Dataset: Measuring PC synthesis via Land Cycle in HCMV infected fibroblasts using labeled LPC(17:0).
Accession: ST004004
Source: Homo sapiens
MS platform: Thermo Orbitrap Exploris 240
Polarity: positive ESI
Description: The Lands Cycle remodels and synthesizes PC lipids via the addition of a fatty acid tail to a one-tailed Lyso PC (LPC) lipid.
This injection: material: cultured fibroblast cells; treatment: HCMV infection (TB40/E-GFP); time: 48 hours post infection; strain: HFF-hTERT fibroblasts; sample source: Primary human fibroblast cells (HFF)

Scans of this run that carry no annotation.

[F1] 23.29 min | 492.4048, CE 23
# mz  RA
65.014  847
81.891  961
227.243  879
424.835  1000
476.971  990

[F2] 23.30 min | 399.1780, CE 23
# mz  RA
53.059  23
158.005  22
269.276  25
389.318  25
399.178  1000

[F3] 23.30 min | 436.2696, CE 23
# mz  RA
54.979  434
73.885  460
98.102  484
202.066  1000
270.994  431
297.978  499
317.920  457
355.723  515
371.293  460
395.910  436

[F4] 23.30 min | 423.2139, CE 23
# mz  RA
63.053  106
130.823  104
246.933  109
418.201  114
423.214  1000

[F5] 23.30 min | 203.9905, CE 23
# mz  RA
54.033  179
56.060  204
64.045  214
95.064  210
157.949  237
203.991  1000

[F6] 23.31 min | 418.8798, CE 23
# mz  RA
147.016  691
148.091  593
161.926  577
282.905  1000

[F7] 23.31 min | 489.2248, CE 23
# mz  RA
142.135  68
221.097  62
274.283  73
362.251  81
436.487  61
489.224  1000

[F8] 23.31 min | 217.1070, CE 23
# mz  RA
155.070  258
182.184  193
217.106  1000

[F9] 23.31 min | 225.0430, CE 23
# mz  RA
68.650  392
70.124  414
74.169  431
108.743  351
111.423  341
141.694  415
146.461  418
191.744  356
225.043  1000

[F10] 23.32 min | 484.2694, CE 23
# mz  RA
69.087  805
96.129  603
102.994  609
121.019  650
124.104  601
190.122  606
192.852  632
394.057  664
484.276  1000

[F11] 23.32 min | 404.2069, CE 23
# mz  RA
79.031  789
122.845  658
329.703  688
353.945  1000

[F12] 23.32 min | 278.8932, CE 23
# mz  RA
50.960  1000
103.924  845
202.118  858

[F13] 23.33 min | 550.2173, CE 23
# mz  RA
101.015  639
202.066  1000
441.056  542
532.363  650

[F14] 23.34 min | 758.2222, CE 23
# mz  RA
86.995  38
91.057  42
136.892  36
144.981  37
149.045  87
167.055  84
221.085  125
225.043  87
239.095  214
281.051  298
295.104  90
299.062  1000
341.018  68
355.070  420
359.029  356
369.121  39
415.037  382
429.089  498
475.002  52
503.107  490
504.104  51
751.914  43
758.222  104

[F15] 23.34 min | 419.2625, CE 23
# mz  RA
91.917  694
125.862  697
350.894  1000

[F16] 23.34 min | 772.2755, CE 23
# mz  RA
85.896  590
110.864  619
167.970  542
239.096  1000
241.062  516
245.962  510
697.479  668
745.031  758

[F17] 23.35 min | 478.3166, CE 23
# mz  RA
53.380  875
55.613  982
59.527  825
62.151  867
75.292  1000
76.602  937
118.848  950
146.421  876
199.486  809
205.343  900
215.367  896
250.949  857
327.400  832

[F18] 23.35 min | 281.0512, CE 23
# mz  RA
63.890  445
74.413  363
79.560  361
80.673  390
115.640  363
125.723  373
183.771  382
281.051  1000

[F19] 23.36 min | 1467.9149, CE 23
# mz  RA
260.814  741
646.070  792
736.988  644
746.076  763
749.416  723
1130.676  1000
1258.548  922

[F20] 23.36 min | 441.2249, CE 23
# mz  RA
64.899  41
75.105  53
136.128  57
183.079  50
202.066  86
347.299  45
441.225  1000

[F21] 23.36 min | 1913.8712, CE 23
# mz  RA
171.460  947
216.247  877
233.775  895
238.717  1000
261.228  928
310.710  948
320.894  909
425.217  937
1227.800  979

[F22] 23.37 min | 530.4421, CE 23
# mz  RA
80.087  872
118.930  970
138.854  814
300.271  1000
349.351  950
464.466  837

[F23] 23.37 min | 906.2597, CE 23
# mz  RA
299.061  363
355.070  459
429.089  1000
456.305  356
875.880  397

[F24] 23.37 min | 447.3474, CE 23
# mz  RA
66.751  847
69.546  1000
77.472  899
87.665  835
117.095  910
120.675  893
139.315  908
236.110  901
236.582  941
301.164  910

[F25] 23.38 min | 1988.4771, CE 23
# mz  RA
164.324  828
172.110  979
233.032  926
287.310  848
312.310  945
715.951  915
741.419  1000
961.968  896

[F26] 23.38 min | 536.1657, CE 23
# mz  RA
98.954  234
112.063  230
127.826  255
151.149  252
216.887  246
281.052  544
299.062  1000
320.078  350
415.036  433

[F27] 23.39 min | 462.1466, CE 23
# mz  RA
53.319  665
56.330  679
109.240  716
228.941  1000
296.665  834

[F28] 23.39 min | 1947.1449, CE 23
# mz  RA
160.035  724
243.182  722
251.865  733
258.629  720
804.384  755
915.237  725
1530.651  1000

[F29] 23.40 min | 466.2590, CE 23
# mz  RA
108.897  694
118.045  621
185.017  709
230.208  694
323.178  756
343.259  758
398.995  1000
417.161  716

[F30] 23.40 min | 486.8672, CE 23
# mz  RA
56.118  910
61.643  874
67.294  884
83.442  832
84.227  925
89.460  867
92.099  760
187.663  844
247.765  871
320.549  1000
401.626  945
469.181  938

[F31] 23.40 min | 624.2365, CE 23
# mz  RA
145.155  916
177.002  769
220.154  794
225.871  887
381.187  856
494.097  1000

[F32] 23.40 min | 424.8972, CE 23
# mz  RA
55.018  571
58.979  513
166.185  528
219.999  498
356.849  1000

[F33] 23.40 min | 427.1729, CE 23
# mz  RA
61.922  131
64.053  126
164.891  136
372.957  138
405.222  136
427.174  1000

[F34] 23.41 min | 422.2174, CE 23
# mz  RA
74.054  670
144.080  600
202.066  1000
358.158  607
398.290  661

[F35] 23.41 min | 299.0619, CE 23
# mz  RA
56.902  998
66.896  1000
130.084  877
137.016  825

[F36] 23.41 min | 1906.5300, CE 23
# mz  RA
288.162  869
320.745  882
695.958  873
1118.453  744
1177.945  786
1202.451  762
1248.992  811
1711.258  1000
1754.042  947

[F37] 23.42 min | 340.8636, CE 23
# mz  RA
56.893  605
62.934  539
64.080  528
69.068  545
80.024  506
80.948  519
107.092  590
171.015  639
173.096  1000
274.830  541

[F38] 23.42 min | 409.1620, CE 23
# mz  RA
87.096  185
318.793  342
330.001  216
409.163  1000

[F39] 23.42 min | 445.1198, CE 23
# mz  RA
51.038  391
100.127  429
137.159  437
359.027  1000
364.762  460
380.767  403
429.083  480

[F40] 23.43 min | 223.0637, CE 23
# mz  RA
60.951  151
223.064  1000

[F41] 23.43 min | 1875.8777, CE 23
# mz  RA
194.845  689
337.527  688
421.315  708
492.953  737
739.853  740
748.422  694
1346.431  816
1456.758  1000

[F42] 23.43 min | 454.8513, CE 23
# mz  RA
55.149  838
89.782  873
110.167  906
112.784  938
145.773  853
147.861  841
172.019  1000
232.405  851

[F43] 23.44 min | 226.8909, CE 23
# mz  RA
66.931  552
83.968  596
226.891  1000

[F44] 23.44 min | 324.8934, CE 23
# mz  RA
53.254  855
58.827  1000
66.758  833
73.722  913
81.857  918
85.631  858
88.978  911
111.585  939
131.357  881
158.382  827
227.278  948

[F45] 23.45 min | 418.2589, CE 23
# mz  RA
53.852  732
56.578  771
73.392  742
75.180  753
76.093  777
81.749  752
86.098  808
86.813  1000
101.376  830
103.709  678
131.200  754
132.556  704
229.361  762
282.905  893

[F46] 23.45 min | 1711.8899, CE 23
# mz  RA
165.168  515
187.930  522
202.089  1000
354.603  442
458.054  508
551.807  574
794.030  517
839.600  548
897.658  483
1376.277  593
1393.708  488

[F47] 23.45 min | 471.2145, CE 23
# mz  RA
72.902  301
83.071  265
110.073  273
121.931  278
125.110  297
202.066  466
207.812  249
218.917  245
238.821  281
241.767  257
345.835  258
394.703  295
424.199  297
471.215  1000

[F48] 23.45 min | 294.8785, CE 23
# mz  RA
164.921  1000
202.066  625
202.089  785
225.930  385

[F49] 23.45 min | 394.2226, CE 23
# mz  RA
77.954  808
97.996  787
103.910  784
106.925  840
112.972  934
133.024  819
267.147  881
275.943  828
340.800  1000

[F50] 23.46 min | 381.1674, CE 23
# mz  RA
54.458  65
92.325  58
121.456  62
138.814  60
188.783  63
381.167  1000

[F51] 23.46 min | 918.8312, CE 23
# mz  RA
132.107  852
543.764  929
558.018  1000
650.792  890
865.820  928
